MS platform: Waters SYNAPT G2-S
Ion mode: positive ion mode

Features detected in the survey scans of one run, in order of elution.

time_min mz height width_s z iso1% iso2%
11.27 612.181 5.1e2 15 - - -
11.29 745.267 5.6e2 18 1 51 -
11.32 253.154 6.7e2 25 - - -
11.34 254.102 2.6e3 67 - - -
11.34 578.267 1.2e3 10 2 55 -
11.34 206.045 8.2e2 22 - - -
11.34 381.148 4.9e2 21 - - -
11.35 659.229 7.6e2 24 - - -
11.35 810.373 5.3e2 13 1 41 -
11.35 811.271 5.2e2 10 - - -
11.35 138.055 5.0e2 75 - - -
11.35 118.086 4.7e2 25 - - -
11.37 831.298 5.5e2 13 1 49 -
11.39 846.306 2.0e3 11 1 32 -
11.39 471.182 8.2e2 20 - - -
11.39 649.218 6.4e2 7 - - -
11.39 673.227 5.4e2 9 1 20 -
11.39 325.112 5.2e2 11 - - -
11.41 829.281 1.5e3 10 1 33 -
11.41 255.133 9.4e2 18 - - -
11.41 152.056 7.0e2 22 - - -
11.41 239.113 5.2e2 15 - - -
11.44 487.157 1.2e3 21 - - -
11.44 515.535 6.5e2 14 - - -
11.46 385.146 1.0e3 22 1 21 -
11.46 156.065 7.6e2 29 - - -
11.47 458.471 1.7e3 122 - - -
11.47 833.245 1.1e3 10 - - -
11.47 413.212 1.0e3 16 - - -
11.47 298.187 6.7e2 14 - - -
11.47 388.393 4.8e2 22 - - -
11.49 761.213 7.5e2 22 1 36 21
11.49 831.300 5.3e2 10 - - -
11.51 236.149 9.9e2 45 - - -
11.51 762.906 8.6e2 6 2 82 -
11.53 210.112 5.5e2 31 - - -
11.53 724.336 5.5e2 9 - - -
11.54 315.083 2.2e3 22 - - -
11.54 299.149 2.2e3 47 - - -
11.54 745.262 6.6e2 18 - - -
11.54 380.186 5.8e2 19 - - -
11.56 638.303 5.1e2 27 - - -
11.61 317.151 1.3e3 13 - - -
11.67 325.161 1.5e3 14 - - -
11.69 468.076 9.6e2 10 - - -
11.74 459.476 4.9e2 11 - - -
11.78 667.228 1.1e3 9 1 29 -
11.78 611.185 4.9e2 7 - - -
11.79 649.217 8.3e2 6 1 23 -
11.86 227.110 7.5e2 32 - - -
11.86 341.003 5.2e2 8 - - -
11.87 793.877 6.8e2 15 - - -
11.87 647.826 5.5e2 9 - - -
11.87 212.237 5.0e2 23 - - -
11.87 208.169 4.9e2 39 - - -
11.89 362.369 1.1e3 98 - - -
11.91 288.228 1.4e3 18 1 32 -
11.91 659.229 8.5e2 27 - - -
11.91 268.300 7.8e2 114 - - -
11.93 236.149 8.2e2 27 - - -
11.93 643.255 6.0e2 32 - - -
11.93 659.236 5.1e2 17 - - -
11.94 745.266 7.3e2 11 - - -
11.96 729.289 6.8e2 11 1 24 -
11.98 126.055 1.6e3 103 - - -
11.98 401.120 1.6e3 40 - - -
11.98 471.182 7.5e2 31 - - -
11.98 459.474 7.0e2 38 - - -
11.99 334.337 1.7e3 106 - - -
11.99 240.268 1.5e3 109 - - -
11.99 793.371 1.0e3 4 1 56 -
11.99 313.139 9.2e2 28 - - -
11.99 240.232 6.2e2 20 - - -
12.01 831.303 6.9e2 32 - - -
12.03 136.062 1.8e3 68 - - -
12.03 283.128 1.1e3 32 1 20 -
12.05 299.110 2.3e3 38 - - -
12.05 284.331 1.2e3 123 1 22 -
12.05 573.193 9.5e2 21 - - -
12.05 557.219 7.0e2 22 - - -
12.05 687.192 5.0e2 6 - - -
12.06 486.501 1.1e3 28 - - -
12.06 801.368 5.5e2 7 - - -
12.06 359.123 5.0e2 16 - - -
12.08 152.057 6.1e2 29 - - -
12.13 495.100 2.1e3 7 1 14 -
12.13 261.052 1.1e3 8 - - -
12.13 810.372 7.8e2 31 - - -
12.13 811.271 7.2e2 7 1 33 -
12.13 217.046 6.9e2 13 - - -
12.13 155.045 6.7e2 9 - - -
12.13 415.089 6.1e2 7 - - -
12.13 375.098 5.7e2 33 - - -
12.13 173.056 5.4e2 11 - - -
12.14 217.045 1.0e3 11 - - -
12.14 279.064 7.2e2 10 - - -
12.14 235.057 7.0e2 8 - - -
12.18 801.370 6.5e2 4 2 94 -
12.26 306.306 5.1e2 35 - - -
12.28 654.799 4.9e2 6 2 119 -
12.33 487.212 2.1e3 10 1 23 -
12.33 385.146 1.2e3 37 - - -
12.33 724.335 6.4e2 23 - - -
12.35 724.339 7.4e2 18 - - -
12.37 638.299 6.3e2 20 - - -
12.37 259.118 4.7e2 15 - - -
12.39 116.835 5.9e2 8 - - -
12.39 115.229 5.2e2 9 - - -
12.41 182.869 9.2e2 7 - - -
12.41 115.468 7.4e2 12 - - -
12.41 182.036 6.9e2 13 - - -
12.43 182.240 1.3e3 12 - - -
12.43 115.871 1.1e3 17 - - -
12.43 115.306 1.1e3 21 - - -
12.43 115.353 9.2e2 14 - - -
12.43 182.694 8.6e2 9 - - -
12.43 115.265 6.8e2 11 - - -
12.43 182.353 6.7e2 7 - - -
12.43 182.086 6.5e2 9 - - -
12.43 449.200 4.9e2 16 - - -
12.45 115.401 1.4e3 13 - - -
12.45 115.436 1.1e3 8 - - -
12.45 182.279 1.1e3 11 - - -
12.45 115.255 9.8e2 13 - - -
12.45 182.292 9.6e2 14 - - -
12.45 182.939 8.0e2 18 - - -
12.45 115.509 7.4e2 10 - - -
12.45 115.203 7.3e2 7 - - -
12.45 115.378 7.1e2 7 - - -
12.45 182.674 6.6e2 6 - - -
12.45 182.370 5.5e2 7 - - -
12.46 182.145 2.3e3 6 - - -
12.46 115.411 1.7e3 8 - - -
12.46 182.308 1.5e3 3 - - -
12.46 182.222 1.3e3 10 - - -
12.46 115.374 1.1e3 13 - - -
12.46 115.343 1.1e3 10 - - -
12.46 182.130 1.1e3 9 - - -
12.46 115.369 1.1e3 14 - - -
12.46 115.454 1.1e3 15 - - -
12.46 115.887 9.9e2 3 - - -
12.46 182.116 9.8e2 10 - - -
12.46 182.286 9.6e2 19 - - -
12.46 182.647 9.5e2 8 - - -
12.46 182.231 8.9e2 15 - - -
12.46 182.098 7.9e2 18 - - -
12.46 182.056 7.0e2 9 - - -
12.46 182.060 6.8e2 11 - - -
12.46 283.832 6.3e2 16 - - -
12.46 117.868 5.0e2 9 - - -
12.48 115.251 1.5e3 4 - - -
12.48 115.296 1.4e3 8 - - -
12.48 115.349 1.3e3 13 - - -
12.48 182.257 1.3e3 9 - - -
12.48 182.772 1.3e3 5 - - -
12.48 115.988 1.2e3 5 3 31 -
12.48 115.334 1.2e3 11 - - -
12.48 115.901 1.2e3 16 - - -
12.48 182.191 1.2e3 8 3 55 -
12.48 115.818 1.1e3 24 - - -
12.48 115.422 1.0e3 16 - - -
12.48 182.513 9.9e2 6 - - -
12.48 182.092 9.9e2 7 - - -
12.48 115.223 9.1e2 10 - - -
12.48 115.286 8.4e2 17 - - -
12.48 182.246 8.3e2 9 - - -
12.48 182.332 8.1e2 6 - - -
12.48 115.270 7.9e2 22 - - -
12.48 115.483 7.8e2 19 - - -
12.48 182.154 6.7e2 20 - - -
12.48 116.015 6.6e2 6 - - -
12.48 182.266 5.7e2 10 - - -
12.50 182.662 1.6e3 11 - - -
12.50 115.331 1.3e3 7 - - -
12.50 115.723 1.3e3 10 - - -
12.50 115.792 1.2e3 14 - - -
12.50 115.325 1.2e3 16 - - -
12.50 115.301 1.1e3 16 - - -
12.50 182.362 9.7e2 7 - - -
12.50 115.712 9.4e2 9 - - -
12.50 115.444 9.2e2 11 - - -
12.50 115.937 9.2e2 14 - - -
12.50 182.607 9.1e2 20 - - -
12.50 115.591 8.5e2 7 - - -
12.50 182.150 7.7e2 11 - - -
12.50 115.243 7.3e2 8 - - -
12.50 182.520 7.0e2 22 - - -
12.50 182.031 6.8e2 8 - - -
12.50 182.474 6.1e2 4 - - -
12.50 115.599 6.1e2 9 - - -
12.50 115.964 6.0e2 11 - - -
12.50 115.185 5.6e2 19 - - -
12.51 182.840 2.4e3 6 - - -
12.51 115.727 1.6e3 17 - - -
12.51 115.362 1.6e3 14 - - -
12.51 115.892 1.6e3 7 - - -
12.51 182.644 1.6e3 9 - - -
12.51 182.615 1.4e3 12 - - -
12.51 182.801 1.3e3 12 - - -
12.51 115.312 1.3e3 12 - - -
12.51 115.383 1.2e3 7 - - -
12.51 115.856 1.2e3 7 - - -
12.51 182.560 1.2e3 15 - - -
12.51 182.112 1.2e3 18 - - -
12.51 182.752 1.1e3 13 - - -
12.51 182.163 1.1e3 12 - - -
12.51 182.601 1.1e3 12 - - -
12.51 182.827 1.1e3 12 - - -
12.51 115.358 1.1e3 10 - - -
12.51 115.236 1.0e3 8 - - -
12.51 182.390 9.8e2 6 - - -
12.51 115.876 9.6e2 19 - - -
12.51 182.010 9.6e2 5 - - -
12.51 182.104 9.3e2 10 - - -
12.51 115.321 8.8e2 10 - - -
12.51 182.072 8.3e2 14 - - -
12.51 182.534 7.5e2 8 - - -
12.51 182.650 7.3e2 10 - - -
12.51 115.957 6.8e2 9 - - -
12.51 182.345 6.8e2 12 - - -
12.51 182.974 6.2e2 5 - - -
12.51 115.292 6.0e2 19 - - -
12.51 116.307 4.9e2 9 - - -
12.53 115.671 2.3e3 13 3 24 -
12.53 115.777 2.2e3 8 - - -
12.53 182.735 2.0e3 7 - - -
12.53 115.810 1.9e3 7 - - -
12.53 182.719 1.9e3 6 - - -
12.53 115.716 1.8e3 11 - - -
12.53 115.758 1.4e3 18 - - -
12.53 115.787 1.4e3 14 - - -
12.53 115.861 1.3e3 16 - - -
12.53 115.688 1.3e3 9 - - -
12.53 182.819 1.3e3 8 - - -
12.53 182.670 1.3e3 7 - - -
12.53 182.846 1.2e3 9 - - -
12.53 182.678 1.2e3 4 - - -
12.53 182.629 1.2e3 21 3 55 -
12.53 182.808 1.2e3 10 - - -
12.53 115.418 1.2e3 7 - - -
12.53 182.554 1.0e3 6 - - -
12.53 182.885 1.0e3 9 - - -
12.53 115.736 1.0e3 23 - - -
12.53 115.651 1.0e3 8 - - -
12.53 182.873 9.5e2 13 - - -
12.53 115.611 9.0e2 9 - - -
12.53 115.906 8.4e2 18 - - -
12.53 115.462 8.2e2 18 - - -
12.53 115.568 7.7e2 7 - - -
12.53 115.643 7.6e2 11 - - -
12.53 115.473 7.5e2 6 - - -
12.53 115.560 7.4e2 14 - - -
12.53 182.540 6.9e2 11 - - -
12.53 115.538 6.3e2 12 - - -
12.53 118.429 6.0e2 6 - - -
12.53 813.712 5.7e2 6 - - -
12.53 115.974 5.7e2 13 - - -
12.53 182.397 4.7e2 12 - - -
12.55 115.731 1.6e3 16 - - -
12.55 115.741 1.5e3 15 - - -
12.55 115.804 1.5e3 12 - - -
12.55 182.711 1.3e3 8 - - -
12.55 182.863 1.3e3 14 - - -
12.55 115.830 1.3e3 11 - - -
12.55 115.764 1.3e3 17 - - -
12.55 182.794 1.3e3 13 - - -
12.55 182.590 1.0e3 10 - - -
12.55 115.227 1.0e3 9 - - -
12.55 115.280 1.0e3 16 - - -
12.55 115.911 9.9e2 10 - - -
12.55 115.316 9.7e2 11 - - -
12.55 115.696 9.3e2 22 - - -
12.55 115.931 9.3e2 11 - - -
12.55 115.951 9.2e2 12 - - -
12.55 182.931 8.7e2 13 - - -
12.55 115.427 8.6e2 23 - - -
12.55 182.950 8.5e2 10 - - -
12.55 115.605 8.1e2 9 - - -
12.55 182.301 7.7e2 10 - - -
12.55 115.897 7.1e2 15 - - -
12.55 116.022 6.2e2 16 - - -
12.55 182.486 5.8e2 13 - - -
12.55 115.504 5.5e2 13 - - -
12.55 118.344 5.3e2 5 - - -
12.55 115.200 5.2e2 17 - - -
12.55 115.552 5.0e2 12 - - -
12.57 115.849 2.3e3 6 - - -
12.57 182.731 1.7e3 9 - - -
12.57 182.625 1.6e3 27 - - -
12.57 115.747 1.4e3 17 - - -
12.57 115.701 1.4e3 21 - - -
12.57 115.707 1.3e3 7 3 36 -
12.57 115.841 1.2e3 14 - - -
12.57 115.801 1.2e3 9 - - -
12.57 182.898 1.1e3 19 - - -
12.57 115.618 1.1e3 11 - - -
12.57 115.683 1.0e3 15 - - -
12.57 182.857 9.8e2 10 - - -
12.57 115.646 9.1e2 15 - - -
12.57 114.210 8.9e2 10 - - -
12.57 118.313 8.9e2 7 - - -
12.57 182.913 8.7e2 15 - - -
12.57 114.185 8.5e2 8 - - -
12.57 115.387 8.5e2 5 - - -
12.57 182.218 8.1e2 11 - - -
12.57 114.125 8.1e2 4 - - -
12.57 116.743 6.8e2 7 - - -
12.57 181.967 6.1e2 10 - - -
12.57 118.373 5.9e2 9 - - -
12.57 283.775 5.8e2 10 - - -
12.57 118.417 5.3e2 20 - - -
12.58 182.688 2.4e3 5 - - -
12.58 115.835 1.8e3 12 - - -
12.58 182.568 1.2e3 14 - - -
12.58 114.081 1.0e3 21 - - -
12.58 182.852 9.6e2 11 - - -
12.58 182.771 9.6e2 10 - - -
12.58 114.108 9.4e2 26 - - -
12.58 182.984 9.3e2 11 - - -
12.58 115.626 9.0e2 8 - - -
12.58 182.904 8.4e2 20 - - -
12.58 115.635 7.7e2 17 - - -
12.58 115.587 7.2e2 11 - - -
12.58 118.317 7.1e2 17 - - -
12.58 182.066 6.8e2 16 - - -
12.58 114.153 6.3e2 14 - - -
12.58 114.164 6.0e2 11 - - -
12.60 182.659 1.8e3 10 - - -
12.60 182.702 1.7e3 8 - - -
12.60 115.674 1.4e3 9 - - -
12.60 610.182 1.4e3 84 - - -
12.60 115.666 1.0e3 14 - - -
12.60 115.918 9.5e2 18 - - -
12.60 180.500 9.3e2 7 - - -
12.60 182.781 8.8e2 20 - - -
12.60 180.445 7.9e2 10 - - -
12.60 114.012 7.3e2 8 - - -
12.60 113.953 5.6e2 14 - - -
12.60 115.379 5.5e2 8 - - -
12.62 182.547 1.3e3 6 - - -
12.62 115.711 1.0e3 14 - - -
12.62 114.131 9.5e2 7 - - -
12.62 115.887 8.8e2 5 - - -
12.62 182.834 8.4e2 17 - - -
12.62 115.934 8.2e2 7 - - -
12.62 115.275 7.8e2 12 - - -
12.62 114.061 7.4e2 13 - - -
12.63 182.639 1.8e3 11 - - -
12.63 114.077 1.3e3 9 - - -
12.63 115.782 1.3e3 7 - - -
12.63 182.723 9.0e2 7 - - -
12.63 113.981 8.4e2 8 - - -
12.63 114.099 7.6e2 9 - - -
12.63 180.524 7.5e2 14 - - -
12.63 183.889 7.4e2 8 - - -
12.63 180.508 7.1e2 8 - - -
12.63 115.595 7.1e2 7 - - -
12.63 180.487 6.9e2 6 - - -
12.63 180.355 6.3e2 9 - - -
12.63 115.468 6.3e2 8 - - -
12.63 115.382 5.6e2 10 - - -
12.63 114.245 5.4e2 7 - - -
12.63 180.383 5.4e2 18 - - -
12.63 115.081 4.9e2 7 - - -
12.66 182.812 1.5e3 12 - - -
12.66 115.631 1.2e3 8 - - -
12.66 180.476 1.1e3 6 - - -
12.66 115.656 9.6e2 17 - - -
12.66 114.066 9.2e2 11 - - -
12.66 114.174 8.7e2 11 - - -
12.66 182.122 6.6e2 22 - - -
12.66 114.157 6.2e2 10 - - -
12.66 180.390 5.3e2 18 - - -
12.66 180.459 5.2e2 12 - - -
12.66 118.293 4.9e2 7 - - -
12.68 182.786 1.2e3 19 - - -
12.68 114.057 1.0e3 16 - - -
12.68 114.029 7.8e2 10 - - -
12.68 180.615 7.8e2 8 - - -
12.68 180.556 6.2e2 15 - - -
12.68 180.345 5.9e2 23 - - -
12.68 180.363 5.9e2 8 - - -
12.70 114.114 1.2e3 19 - - -
12.70 180.469 6.4e2 17 - - -
12.70 182.602 5.6e2 10 - - -
12.71 114.200 1.0e3 10 - - -
12.71 115.639 8.1e2 8 - - -
12.71 114.051 7.3e2 33 - - -
12.71 180.490 6.9e2 22 - - -
12.71 180.513 6.7e2 9 - - -
12.71 116.610 5.9e2 16 - - -
12.73 114.095 1.0e3 14 - - -
12.73 114.025 7.1e2 5 - - -
12.73 180.568 6.3e2 11 - - -
12.73 126.055 5.1e2 20 - - -
12.75 115.340 8.6e2 5 - - -
12.75 180.407 7.4e2 13 - - -
12.75 182.765 6.4e2 9 - - -
12.75 115.905 6.3e2 44 - - -
12.77 182.081 7.9e2 41 - - -
